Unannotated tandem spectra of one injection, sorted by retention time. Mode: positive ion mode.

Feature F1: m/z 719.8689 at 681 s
226.950 | 100; 378.916 | 22; 362.924 | 22; 311.941 | 18; 430.904 | 17; 379.919 | 15; 376.950 | 14; 464.876 | 13; 540.882 | 13; 447.895 | 12; 243.946 | 11; 328.898 | 10; 472.909 | 10; 652.864 | 10; 179.070 | 10; 191.075 | 10; 693.879 | 9; 158.962 | 9; 175.954 | 9; 337.058 | 9; 266.971 | 9; 310.918 | 9; 336.930 | 9; 353.266 | 9; 409.228 | 9; 714.757 | 9; 252.166 | 8; 301.214 | 8

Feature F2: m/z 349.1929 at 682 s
144.006 | 100; 218.960 | 75; 220.113 | 64; 233.108 | 50; 287.189 | 41; 129.987 | 39

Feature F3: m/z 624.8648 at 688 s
216.922 | 100; 200.952 | 61; 226.952 | 56; 238.929 | 19; 147.997 | 19; 622.885 | 19; 90.980 | 19; 177.051 | 18; 353.903 | 17; 493.261 | 17; 499.259 | 17; 434.901 | 16; 159.115 | 16; 265.954 | 16; 410.832 | 16; 129.990 | 16; 134.999 | 16; 362.938 | 16; 400.216 | 16; 595.453 | 16; 162.941 | 15; 263.138 | 15; 351.216 | 15; 294.942 | 14; 336.923 | 14; 285.923 | 14; 215.023 | 13; 227.965 | 13

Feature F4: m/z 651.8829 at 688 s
226.951 | 100; 158.966 | 30; 243.943 | 20; 294.939 | 20; 353.895 | 14; 225.086 | 14; 285.270 | 13; 379.915 | 12; 470.821 | 12; 107.965 | 12; 175.946 | 12; 315.224 | 12; 364.938 | 12; 217.082 | 11; 563.341 | 11; 242.927 | 11; 352.908 | 11; 430.920 | 11; 516.295 | 11; 312.868 | 10; 268.936 | 10; 310.929 | 10; 404.940 | 10; 200.951 | 10; 201.952 | 10; 227.957 | 9; 583.495 | 9; 624.818 | 9

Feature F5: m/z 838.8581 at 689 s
430.916 | 100; 226.952 | 77; 362.927 | 71; 294.943 | 20; 498.904 | 19; 363.934 | 14; 634.861 | 13; 431.923 | 12; 566.896 | 11; 432.923 | 9; 158.965 | 8; 603.446 | 8; 202.961 | 8; 438.196 | 8; 703.588 | 7; 135.004 | 7; 836.784 | 7; 362.977 | 7; 404.905 | 6; 394.892 | 6; 462.884 | 6; 582.871 | 6; 380.954 | 6; 430.989 | 6; 200.958 | 6; 216.954 | 6; 567.863 | 6; 773.648 | 6

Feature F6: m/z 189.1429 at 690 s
134.096 | 100; 149.119 | 42; 157.089 | 14; 189.139 | 13; 135.101 | 12; 148.110 | 12; 161.120 | 11; 106.071 | 10; 150.129 | 9; 172.111 | 9; 160.112 | 9; 173.108 | 8; 176.089 | 8; 159.093 | 7; 174.109 | 7; 105.071 | 6; 121.088 | 6; 107.069 | 5; 138.912 | 5; 134.928 | 3

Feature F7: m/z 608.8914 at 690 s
200.953 | 100; 226.954 | 45; 336.926 | 15; 270.976 | 14; 404.921 | 14; 137.098 | 12; 202.961 | 11; 378.915 | 11; 606.388 | 10; 294.948 | 10; 200.152 | 10; 216.915 | 10; 157.086 | 9; 201.119 | 9; 201.950 | 9; 243.930 | 9; 265.961 | 9; 308.166 | 9; 135.004 | 9; 158.960 | 9; 264.927 | 9; 447.905 | 9; 605.477 | 9; 327.130 | 8; 268.936 | 8; 544.031 | 8; 185.161 | 7; 277.144 | 7

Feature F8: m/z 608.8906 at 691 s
200.952 | 100; 226.949 | 35; 336.929 | 26; 270.976 | 22; 202.955 | 14; 158.967 | 14; 606.892 | 13; 129.992 | 12; 168.137 | 12; 197.081 | 12; 200.026 | 12; 244.978 | 12; 137.056 | 11; 130.990 | 11; 424.835 | 11; 407.054 | 11; 135.004 | 10; 227.954 | 10; 426.847 | 10; 197.975 | 10; 333.950 | 10; 268.939 | 10; 444.828 | 10; 596.839 | 10; 607.367 | 10; 251.147 | 10; 214.927 | 9; 277.217 | 9

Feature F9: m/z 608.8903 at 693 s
200.951 | 100; 226.950 | 42; 336.929 | 20; 176.954 | 16; 268.967 | 16; 481.343 | 16; 270.964 | 12; 270.989 | 12; 362.929 | 12; 77.079 | 11; 272.939 | 11; 577.292 | 11; 406.877 | 11; 158.965 | 10; 178.089 | 10; 201.139 | 10; 265.970 | 10; 435.243 | 10; 135.002 | 10; 268.933 | 10; 301.211 | 10; 363.921 | 10; 227.956 | 9; 129.988 | 9; 205.041 | 9; 244.950 | 9; 342.860 | 9; 243.939 | 9

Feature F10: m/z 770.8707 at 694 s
226.952 | 100; 362.927 | 86; 430.912 | 62; 158.965 | 25; 294.942 | 21; 498.898 | 12; 498.912 | 11; 431.918 | 9; 200.955 | 8; 702.892 | 8; 524.825 | 7; 439.151 | 7; 228.963 | 7; 434.210 | 7; 637.575 | 7; 295.954 | 6; 387.916 | 6; 465.209 | 6; 614.161 | 6; 668.839 | 6; 723.588 | 6; 566.920 | 6; 227.957 | 6; 413.245 | 5; 420.883 | 5; 557.874 | 5; 768.229 | 5; 429.170 | 5

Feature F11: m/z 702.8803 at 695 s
226.952 | 100; 362.927 | 28; 158.965 | 14; 294.938 | 12; 430.916 | 9; 227.955 | 4; 432.921 | 3; 304.967 | 3; 263.123 | 3; 265.960 | 3; 354.893 | 3; 576.465 | 3; 498.936 | 3; 218.913 | 3; 331.851 | 3; 380.239 | 3; 347.148 | 3; 299.015 | 3; 431.919 | 3; 160.969 | 3; 480.937 | 3; 646.910 | 3; 430.328 | 2; 502.884 | 2; 634.900 | 2; 334.153 | 2; 366.912 | 2; 225.033 | 2

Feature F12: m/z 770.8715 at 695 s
226.951 | 100; 362.927 | 56; 430.915 | 41; 294.941 | 26; 158.965 | 11; 431.913 | 9; 498.902 | 8; 428.918 | 6; 227.960 | 6; 566.894 | 6; 299.019 | 6; 200.954 | 5; 346.285 | 5; 380.833 | 5; 437.234 | 5; 160.964 | 5; 566.986 | 5; 448.841 | 5; 363.935 | 5; 592.133 | 4; 702.838 | 4; 482.020 | 4; 499.896 | 4; 654.846 | 4; 605.334 | 4; 693.860 | 4; 709.395 | 4; 142.957 | 4

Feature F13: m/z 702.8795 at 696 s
226.953 | 100; 362.929 | 36; 294.939 | 17; 158.966 | 13; 227.961 | 8; 430.918 | 7; 129.986 | 4; 431.926 | 4; 583.906 | 4; 364.957 | 4; 296.948 | 3; 498.892 | 3; 329.243 | 3; 499.181 | 3; 171.102 | 3; 401.943 | 3; 150.139 | 3; 457.267 | 3; 228.958 | 3; 248.957 | 3; 405.226 | 3; 410.858 | 3; 422.897 | 3; 295.985 | 3; 583.512 | 3; 229.118 | 3; 566.894 | 3; 585.441 | 2

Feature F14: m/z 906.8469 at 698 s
226.952 | 100; 498.899 | 95; 430.917 | 92; 362.926 | 64; 566.895 | 64; 158.965 | 21; 431.929 | 20; 294.943 | 16; 567.895 | 16; 499.897 | 14; 634.872 | 13; 593.344 | 13; 363.931 | 12; 847.317 | 12; 216.915 | 11; 299.073 | 11; 836.587 | 11; 702.846 | 11; 862.802 | 11; 227.955 | 10; 601.360 | 10; 322.199 | 10; 540.911 | 10; 735.849 | 10; 770.838 | 10; 500.908 | 9; 414.856 | 9; 472.940 | 9

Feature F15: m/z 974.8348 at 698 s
430.915 | 100; 226.954 | 67; 498.901 | 57; 362.924 | 38; 702.860 | 27; 634.881 | 25; 566.889 | 21; 158.964 | 21; 430.958 | 17; 499.896 | 16; 770.853 | 15; 806.804 | 14; 401.930 | 13; 804.799 | 13; 243.942 | 13; 531.873 | 13; 842.833 | 12; 635.887 | 11; 263.132 | 11; 457.147 | 11; 972.784 | 11; 135.000 | 11; 567.877 | 11; 476.869 | 10; 644.528 | 10; 242.923 | 10; 298.912 | 10; 175.952 | 10

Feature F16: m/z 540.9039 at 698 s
200.953 | 100; 158.965 | 46; 135.005 | 41; 226.949 | 25; 423.216 | 16; 269.965 | 15; 205.001 | 15; 539.270 | 14; 298.919 | 14; 159.975 | 13; 270.993 | 13; 289.142 | 13; 271.062 | 12; 129.986 | 12; 140.958 | 12; 184.988 | 12; 237.173 | 11; 449.258 | 11; 133.087 | 11; 242.945 | 11; 264.976 | 11; 337.929 | 11; 473.182 | 11; 525.284 | 10; 336.938 | 10; 493.244 | 10; 537.386 | 10; 283.267 | 9

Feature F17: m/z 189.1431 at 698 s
134.096 | 100; 149.121 | 88; 135.098 | 31; 160.116 | 27; 118.084 | 21; 160.096 | 19; 119.072 | 17; 128.962 | 17; 189.140 | 17; 174.125 | 16; 187.121 | 15; 148.119 | 12; 161.108 | 12; 173.103 | 12; 150.937 | 11

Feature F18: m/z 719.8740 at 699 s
226.953 | 100; 158.963 | 35; 446.906 | 23; 379.917 | 21; 96.920 | 14; 362.931 | 14; 294.941 | 13; 395.936 | 13; 216.927 | 12; 239.958 | 12; 378.909 | 12; 529.026 | 12; 310.933 | 11; 430.921 | 11; 379.169 | 11; 420.897 | 10; 489.882 | 10; 616.875 | 10; 381.948 | 10; 657.568 | 10; 242.940 | 10; 265.969 | 10; 421.232 | 9; 419.217 | 9; 243.941 | 9; 380.961 | 9; 480.876 | 9; 600.847 | 9

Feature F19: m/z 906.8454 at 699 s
430.911 | 100; 498.899 | 78; 362.928 | 67; 226.952 | 61; 566.893 | 44; 294.933 | 17; 363.931 | 17; 634.883 | 16; 567.889 | 16; 569.867 | 13; 295.940 | 12; 364.918 | 11; 498.960 | 11; 728.854 | 11; 265.950 | 10; 382.125 | 10; 428.800 | 10; 857.772 | 10; 367.065 | 10; 158.964 | 9; 488.867 | 9; 400.915 | 9; 702.850 | 9; 865.196 | 9; 566.945 | 9; 702.897 | 9; 397.206 | 9; 495.188 | 9

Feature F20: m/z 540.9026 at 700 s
200.951 | 100; 135.002 | 38; 538.394 | 28; 129.988 | 22; 132.988 | 17; 226.950 | 17; 538.611 | 15; 267.960 | 14; 200.981 | 13; 330.831 | 13; 272.997 | 13; 90.981 | 13; 425.201 | 13; 474.323 | 12; 203.025 | 12; 390.004 | 12; 270.968 | 12; 479.238 | 11; 178.003 | 11; 137.062 | 11; 510.351 | 11; 164.032 | 10; 314.884 | 10; 315.008 | 10; 338.019 | 10; 230.933 | 9; 336.933 | 9; 378.969 | 9

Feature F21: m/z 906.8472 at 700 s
430.913 | 100; 226.951 | 67; 362.929 | 52; 566.888 | 40; 498.896 | 35; 158.962 | 17; 410.876 | 14; 294.936 | 13; 499.909 | 12; 635.860 | 12; 568.895 | 12; 313.932 | 11; 431.903 | 11; 200.961 | 11; 352.907 | 11; 393.192 | 10; 437.188 | 10; 702.577 | 10; 265.972 | 10; 276.097 | 10; 363.941 | 9; 799.864 | 9; 566.818 | 9; 268.961 | 9; 634.876 | 9; 404.911 | 9; 420.888 | 8; 129.990 | 8

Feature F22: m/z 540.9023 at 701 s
200.953 | 100; 226.950 | 40; 135.003 | 21; 265.962 | 16; 420.876 | 16; 227.958 | 15; 381.213 | 15; 132.988 | 14; 186.107 | 14; 90.978 | 13; 129.983 | 13; 200.879 | 13; 279.088 | 12; 267.062 | 12; 201.956 | 12; 226.096 | 12; 352.911 | 12; 244.937 | 11; 269.952 | 11; 230.937 | 11; 538.598 | 11; 337.928 | 11; 425.317 | 11; 340.164 | 10; 202.994 | 10; 158.962 | 10; 159.967 | 10; 221.974 | 10

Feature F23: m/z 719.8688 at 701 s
226.954 | 100; 243.940 | 29; 336.935 | 29; 242.943 | 28; 378.907 | 24; 309.997 | 23; 380.948 | 18; 716.588 | 17; 389.361 | 16; 197.973 | 16; 242.924 | 16; 379.922 | 16; 123.042 | 16; 135.002 | 16; 464.923 | 14; 107.973 | 14; 310.924 | 14; 362.975 | 14; 694.802 | 14; 709.870 | 13; 383.033 | 13; 265.959 | 12; 188.897 | 12; 245.074 | 12; 266.012 | 12; 427.220 | 12; 249.112 | 12; 518.445 | 12

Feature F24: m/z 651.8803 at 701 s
226.950 | 100; 379.918 | 37; 243.942 | 31; 216.937 | 25; 174.952 | 20; 363.206 | 20; 213.115 | 18; 242.925 | 18; 621.400 | 18; 189.015 | 17; 279.148 | 17; 392.884 | 17; 649.451 | 16; 598.852 | 16; 174.931 | 15; 242.960 | 15; 492.858 | 15; 649.330 | 15; 649.406 | 15; 90.972 | 15; 244.983 | 15; 312.913 | 15; 366.906 | 15; 577.453 | 15; 158.960 | 14; 293.206 | 14; 472.891 | 14; 593.439 | 14

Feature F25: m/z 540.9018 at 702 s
200.953 | 100; 129.986 | 31; 135.003 | 25; 270.981 | 22; 158.964 | 20; 226.949 | 19; 293.128 | 14; 538.393 | 14; 270.288 | 14; 481.835 | 12; 242.920 | 12; 132.988 | 11; 202.954 | 11; 539.334 | 11; 265.964 | 10; 363.795 | 10; 247.141 | 10; 269.981 | 9; 389.232 | 9; 313.921 | 9; 232.913 | 8; 267.964 | 8; 406.226 | 7; 238.117 | 5; 366.910 | 5; 271.199 | 5; 421.003 | 4; 211.034 | 4

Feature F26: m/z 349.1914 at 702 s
237.114 | 100; 211.202 | 86; 107.969 | 80; 292.144 | 79; 273.182 | 74; 232.291 | 70; 229.162 | 67; 240.056 | 62; 230.056 | 59; 280.066 | 59; 308.154 | 24

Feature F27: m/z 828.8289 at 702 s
226.952 | 100; 352.899 | 61; 420.879 | 46; 422.885 | 41; 294.932 | 29; 557.868 | 29; 666.861 | 28; 818.762 | 27; 362.927 | 26; 699.411 | 26; 270.983 | 24; 354.892 | 24; 135.002 | 23; 557.349 | 23; 461.185 | 23; 472.888 | 23; 555.405 | 22; 624.842 | 22; 660.826 | 22; 706.862 | 21; 714.810 | 21; 158.965 | 21; 820.751 | 21; 394.222 | 20; 421.900 | 20; 430.918 | 20; 821.407 | 20; 439.875 | 20

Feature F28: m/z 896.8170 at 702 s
226.951 | 100; 420.876 | 56; 488.878 | 48; 558.872 | 48; 556.855 | 42; 158.965 | 41; 400.917 | 39; 427.339 | 39; 333.956 | 35; 310.931 | 30; 557.897 | 29; 611.843 | 28; 566.870 | 28; 624.834 | 28; 228.960 | 27; 336.926 | 26; 379.901 | 26; 421.893 | 25; 421.926 | 25; 430.935 | 25; 437.183 | 25; 354.895 | 24; 362.928 | 23; 446.890 | 23; 270.972 | 22; 294.938 | 22; 401.925 | 22; 752.803 | 22

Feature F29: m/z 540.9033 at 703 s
200.951 | 100; 135.006 | 48; 226.946 | 37; 270.978 | 33; 158.965 | 29; 201.951 | 25; 393.306 | 22; 202.959 | 21; 345.140 | 19; 160.963 | 18; 128.955 | 18; 481.246 | 17; 129.991 | 16; 236.976 | 16; 243.938 | 16; 252.143 | 16; 283.266 | 16; 195.093 | 15; 335.113 | 15; 294.933 | 14; 319.147 | 14; 90.978 | 13; 207.101 | 13; 266.968 | 13; 347.158 | 13; 132.986 | 12; 265.111 | 12; 276.924 | 12

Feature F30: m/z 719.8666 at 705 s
226.951 | 100; 294.945 | 25; 362.925 | 25; 379.914 | 21; 362.321 | 20; 158.964 | 17; 243.942 | 17; 412.954 | 17; 382.957 | 17; 515.777 | 16; 174.942 | 16; 446.888 | 16; 378.919 | 15; 227.950 | 15; 488.896 | 15; 380.922 | 15; 242.940 | 14; 358.208 | 14; 638.842 | 14; 180.964 | 14; 200.964 | 14; 245.926 | 14; 361.205 | 13; 575.859 | 13; 311.006 | 13; 311.919 | 13; 466.218 | 13; 582.814 | 13

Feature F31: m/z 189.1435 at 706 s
134.097 | 100; 149.120 | 94; 174.125 | 13; 118.067 | 11; 135.100 | 10; 160.112 | 10; 161.126 | 10; 175.127 | 9; 160.094 | 9; 147.104 | 9; 108.087 | 9; 159.096 | 8; 147.056 | 8; 173.108 | 8; 106.903 | 7; 119.075 | 7; 151.011 | 3

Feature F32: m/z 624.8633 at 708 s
226.955 | 100; 158.966 | 32; 216.925 | 32; 362.925 | 26; 404.918 | 26; 430.921 | 26; 421.916 | 20; 420.887 | 19; 265.969 | 18; 226.981 | 18; 288.129 | 17; 336.923 | 17; 350.946 | 17; 610.066 | 16; 150.132 | 16; 392.248 | 16; 354.897 | 15; 352.900 | 15; 227.951 | 14; 608.867 | 14; 338.934 | 14; 380.908 | 14; 301.216 | 13; 406.870 | 13; 218.924 | 13; 310.133 | 13; 284.902 | 13; 456.928 | 13

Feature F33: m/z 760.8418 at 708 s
226.952 | 100; 352.897 | 44; 420.889 | 41; 158.966 | 35; 336.933 | 34; 216.924 | 31; 362.926 | 27; 424.885 | 23; 430.922 | 23; 242.924 | 21; 490.875 | 20; 489.896 | 20; 540.937 | 19; 382.012 | 19; 590.838 | 19; 200.953 | 17; 199.984 | 17; 355.922 | 17; 498.044 | 17; 294.942 | 16; 436.877 | 16; 744.721 | 15; 421.916 | 15; 380.947 | 14; 430.908 | 14; 694.796 | 14; 260.949 | 14; 338.948 | 14

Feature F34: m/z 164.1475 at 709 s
135.105 | 100; 134.097 | 65; 120.083 | 23; 121.090 | 20; 148.110 | 19; 164.144 | 17; 149.121 | 12; 146.093 | 12; 132.077 | 11; 136.110 | 11; 106.065 | 9; 122.087 | 7; 105.049 | 5; 129.069 | 5; 147.103 | 5; 95.950 | 5; 117.060 | 5; 145.079 | 4; 94.064 | 4; 150.124 | 4; 162.128 | 4; 107.068 | 4; 121.145 | 3; 137.068 | 2; 136.910 | 2; 107.082 | 2; 150.923 | 2

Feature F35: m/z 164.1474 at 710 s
135.105 | 100; 134.097 | 93; 149.120 | 36; 120.079 | 29; 148.111 | 21; 133.086 | 15; 132.086 | 10; 146.096 | 8; 119.072 | 8; 103.051 | 8; 108.079 | 8; 121.099 | 8; 136.107 | 8; 147.109 | 8; 150.124 | 8; 121.082 | 7; 131.073 | 7; 107.070 | 6; 147.082 | 5; 134.959 | 5; 135.887 | 4; 136.009 | 3; 137.089 | 3

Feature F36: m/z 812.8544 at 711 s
150.128 | 100; 362.930 | 32; 472.909 | 28; 151.130 | 18; 540.889 | 18; 540.931 | 17; 226.955 | 16; 404.913 | 15; 336.927 | 15; 430.927 | 14; 158.966 | 13; 608.882 | 12; 354.055 | 11; 473.904 | 11; 675.906 | 10; 227.951 | 10; 283.185 | 10; 401.968 | 10; 405.920 | 9; 498.914 | 9; 725.122 | 9; 363.938 | 9; 394.897 | 9; 498.885 | 9; 608.981 | 9; 537.926 | 8; 809.320 | 8; 745.792 | 8

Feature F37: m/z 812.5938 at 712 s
150.129 | 100; 151.132 | 16; 226.952 | 14; 336.929 | 10; 404.920 | 8; 200.954 | 7; 608.878 | 5; 158.963 | 5; 472.906 | 5; 669.661 | 4; 146.123 | 4; 90.980 | 4; 309.133 | 4; 294.945 | 4; 470.864 | 4; 381.286 | 4; 159.969 | 4; 337.936 | 4; 430.215 | 4; 555.500 | 3; 265.964 | 3; 328.090 | 3; 136.107 | 3; 656.817 | 3; 498.923 | 3; 122.065 | 3; 117.056 | 3; 135.108 | 3

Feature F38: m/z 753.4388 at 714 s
685.436 | 100; 686.444 | 53; 226.954 | 21; 158.965 | 12; 216.925 | 9; 710.380 | 8; 691.384 | 8; 289.894 | 8; 349.006 | 8; 410.858 | 7; 691.144 | 7; 211.090 | 7; 362.219 | 7; 502.348 | 7; 686.534 | 7; 688.635 | 7; 684.791 | 6; 294.941 | 6; 707.919 | 6; 709.378 | 6; 366.885 | 6; 394.323 | 6; 200.953 | 6; 302.138 | 6; 685.833 | 6; 243.945 | 6; 469.912 | 6; 726.460 | 6

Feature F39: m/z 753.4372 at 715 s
685.434 | 100; 686.440 | 37; 226.952 | 34; 687.441 | 16; 711.379 | 13; 709.368 | 12; 294.947 | 12; 265.967 | 11; 158.963 | 10; 472.912 | 9; 687.562 | 9; 259.962 | 8; 683.326 | 8; 394.895 | 8; 432.999 | 7; 498.895 | 7; 336.927 | 7; 135.002 | 7; 362.904 | 7; 488.384 | 7; 712.380 | 7; 227.959 | 7; 522.323 | 7; 710.418 | 7; 347.945 | 6; 709.417 | 6; 714.364 | 6; 218.932 | 6

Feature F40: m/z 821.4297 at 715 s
685.429 | 100; 686.437 | 67; 687.447 | 30; 226.955 | 24; 219.010 | 15; 434.109 | 14; 686.753 | 13; 352.895 | 13; 552.960 | 12; 161.112 | 11; 158.962 | 11; 720.841 | 11; 162.995 | 10; 430.917 | 10; 759.008 | 10; 336.924 | 10; 479.850 | 10; 159.093 | 10; 228.957 | 10; 420.886 | 10; 498.890 | 10; 314.094 | 9; 812.823 | 9; 279.987 | 9; 600.827 | 9; 694.813 | 9; 153.145 | 9; 300.193 | 9

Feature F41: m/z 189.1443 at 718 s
134.097 | 100; 149.121 | 76; 174.126 | 26; 171.095 | 24; 150.124 | 22; 161.121 | 20; 148.118 | 19; 115.055 | 18; 159.092 | 17; 108.908 | 16; 119.073 | 16; 149.147 | 15; 116.063 | 14; 173.106 | 14; 110.062 | 13; 136.106 | 11; 145.074 | 11; 160.110 | 10

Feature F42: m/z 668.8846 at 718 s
226.952 | 100; 362.931 | 60; 430.919 | 58; 566.883 | 22; 651.848 | 19; 398.890 | 18; 463.208 | 17; 294.908 | 17; 419.232 | 16; 498.905 | 16; 528.092 | 16; 364.941 | 16; 472.904 | 16; 268.980 | 16; 336.937 | 16; 540.887 | 16; 515.902 | 15; 158.966 | 14; 337.130 | 14; 447.887 | 14; 635.896 | 14; 143.995 | 14; 172.112 | 14; 235.143 | 14; 311.933 | 14; 634.877 | 14; 289.140 | 13; 610.391 | 13

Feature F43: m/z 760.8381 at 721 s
226.952 | 100; 216.924 | 32; 352.891 | 27; 608.909 | 25; 362.926 | 24; 294.940 | 24; 265.956 | 20; 179.187 | 19; 488.860 | 18; 475.413 | 18; 524.826 | 18; 158.962 | 17; 284.906 | 17; 336.929 | 17; 350.954 | 17; 353.096 | 17; 271.979 | 16; 406.948 | 16; 280.973 | 15; 404.914 | 15; 580.910 | 15; 356.047 | 15; 407.952 | 15; 200.969 | 15; 420.890 | 15; 598.846 | 15; 218.924 | 14; 350.876 | 14

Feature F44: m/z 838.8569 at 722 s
430.914 | 100; 226.951 | 76; 362.924 | 60; 498.902 | 33; 294.944 | 20; 431.908 | 13; 158.962 | 12; 90.976 | 10; 634.853 | 9; 227.956 | 9; 677.473 | 8; 295.955 | 7; 472.896 | 7; 423.046 | 7; 702.859 | 7; 706.003 | 6; 150.130 | 6; 173.080 | 6; 270.979 | 6; 363.922 | 6; 464.862 | 6; 714.484 | 6; 229.189 | 6; 634.901 | 6; 135.049 | 5; 242.916 | 5; 311.004 | 5; 434.950 | 5

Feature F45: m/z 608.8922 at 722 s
200.951 | 100; 226.953 | 46; 336.923 | 26; 270.976 | 23; 135.005 | 19; 129.985 | 15; 201.971 | 12; 277.139 | 12; 460.299 | 11; 335.251 | 11; 265.957 | 11; 404.917 | 10; 607.294 | 10; 158.964 | 10; 156.017 | 10; 218.927 | 10; 202.958 | 9; 480.376 | 9; 242.919 | 9; 379.919 | 9; 533.901 | 9; 408.897 | 9; 543.421 | 9; 199.974 | 9; 106.949 | 8; 151.071 | 8; 244.983 | 8; 283.266 | 8

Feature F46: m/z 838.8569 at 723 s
430.916 | 100; 226.952 | 96; 362.926 | 53; 294.938 | 36; 498.903 | 31; 158.964 | 16; 431.911 | 15; 566.891 | 13; 173.079 | 11; 430.977 | 10; 627.952 | 10; 624.847 | 9; 296.988 | 8; 702.867 | 8; 315.910 | 8; 227.957 | 8; 271.150 | 8; 363.933 | 8; 244.934 | 7; 632.424 | 7; 499.140 | 7; 238.115 | 7; 457.381 | 7; 472.910 | 7; 567.919 | 7; 162.944 | 7; 405.068 | 7; 502.877 | 7

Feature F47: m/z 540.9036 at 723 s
200.952 | 100; 226.949 | 31; 135.002 | 15; 197.969 | 11; 129.985 | 10; 226.972 | 10; 130.990 | 10; 205.081 | 10; 158.962 | 9; 268.959 | 9; 223.096 | 8; 539.191 | 8; 353.155 | 8; 336.916 | 8; 240.920 | 7; 270.978 | 7; 477.308 | 7; 201.950 | 6; 294.145 | 6; 272.016 | 6; 265.964 | 6; 409.209 | 6; 394.844 | 5; 382.155 | 5; 130.838 | 5; 140.963 | 4; 179.073 | 3; 366.206 | 3

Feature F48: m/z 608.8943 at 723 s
200.954 | 100; 158.960 | 24; 226.949 | 22; 336.925 | 15; 201.961 | 13; 371.166 | 12; 249.053 | 11; 541.185 | 10; 430.910 | 10; 405.425 | 10; 406.893 | 10; 605.422 | 10; 242.928 | 10; 265.964 | 10; 127.149 | 9; 238.948 | 9; 297.214 | 9; 159.963 | 9; 202.952 | 9; 125.128 | 9; 339.046 | 9; 415.034 | 9; 446.897 | 9; 270.976 | 9; 362.275 | 8; 243.057 | 8; 135.002 | 8; 129.988 | 8

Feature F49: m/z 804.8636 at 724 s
226.951 | 100; 430.918 | 60; 362.927 | 31; 294.936 | 28; 498.909 | 20; 433.948 | 18; 802.671 | 18; 336.924 | 17; 158.966 | 17; 363.928 | 17; 770.841 | 17; 420.363 | 16; 566.879 | 16; 670.821 | 16; 116.995 | 15; 401.938 | 15; 586.576 | 15; 449.921 | 14; 483.971 | 14; 420.877 | 14; 599.833 | 14; 615.848 | 14; 667.259 | 14; 379.921 | 13; 382.003 | 13; 601.199 | 13; 635.872 | 13; 731.821 | 13

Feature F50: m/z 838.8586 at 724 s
226.952 | 100; 362.927 | 78; 430.912 | 74; 498.901 | 33; 566.894 | 32; 294.939 | 28; 158.965 | 18; 432.916 | 15; 173.081 | 13; 227.951 | 10; 431.923 | 9; 661.855 | 8; 363.928 | 7; 362.365 | 7; 563.445 | 7; 310.938 | 6; 702.857 | 6; 542.935 | 6; 651.878 | 6; 727.498 | 6; 770.842 | 6; 406.254 | 6; 296.946 | 6; 436.842 | 6; 239.970 | 5; 366.971 | 5; 379.916 | 5; 200.952 | 5

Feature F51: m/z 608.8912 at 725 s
336.925 | 100; 200.953 | 51; 265.964 | 39; 404.916 | 39; 226.950 | 38; 270.982 | 30; 532.979 | 23; 568.919 | 18; 430.907 | 18; 606.399 | 18; 472.901 | 17; 235.145 | 17; 347.062 | 17; 267.961 | 16; 158.967 | 16; 268.942 | 16; 453.164 | 16; 475.414 | 16; 227.959 | 15; 249.141 | 15; 541.336 | 15; 342.119 | 15; 135.002 | 13; 271.975 | 13; 540.901 | 13; 605.372 | 13; 335.088 | 13; 339.863 | 13

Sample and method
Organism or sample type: Acropora yongei
MS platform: maXis
Study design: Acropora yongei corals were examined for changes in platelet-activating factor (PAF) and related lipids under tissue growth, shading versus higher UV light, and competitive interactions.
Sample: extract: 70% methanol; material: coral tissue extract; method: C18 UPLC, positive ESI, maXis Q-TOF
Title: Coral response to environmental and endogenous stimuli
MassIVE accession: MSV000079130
